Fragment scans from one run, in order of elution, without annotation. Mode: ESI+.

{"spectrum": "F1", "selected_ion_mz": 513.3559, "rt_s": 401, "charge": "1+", "ms2": [[77.8860, 5], [80.9182, 6], [95.0856, 8], [131.1670, 7], [149.1335, 7], [233.0784, 10], [256.2657, 7], [347.2212, 9], [352.1861, 7], [472.3498, 14], [477.3338, 16], [495.3483, 9], [513.3592, 100]]}

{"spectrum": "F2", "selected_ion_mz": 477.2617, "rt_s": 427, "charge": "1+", "ms2": [[59.0497, 7], [221.1146, 11], [236.0950, 6], [251.0317, 5], [342.1486, 6], [394.7653, 6], [417.3344, 15], [454.4599, 7], [477.2612, 100]]}

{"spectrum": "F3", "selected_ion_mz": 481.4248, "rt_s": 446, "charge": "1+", "ms2": [[57.0706, 43], [59.9445, 32], [62.0619, 35], [69.0704, 100], [81.0700, 59], [83.0857, 61], [84.8666, 35], [95.0858, 89], [183.9498, 43], [207.8422, 39], [463.3588, 83]]}

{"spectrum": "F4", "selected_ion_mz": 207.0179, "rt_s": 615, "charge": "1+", "ms2": [[115.9641, 100], [116.9720, 5], [133.9747, 42], [156.9908, 7], [165.9911, 9], [184.0017, 16]]}

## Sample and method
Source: Homo sapiens
MS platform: Q Exactive
Time: day 11
Clinical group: Staphylococcus aureus device infection
Method: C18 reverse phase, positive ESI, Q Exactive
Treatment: bacteriophage therapy with antibiotics
Extract: methanol-water (4:1)
Material: saliva swab
Project: Bacteriophage
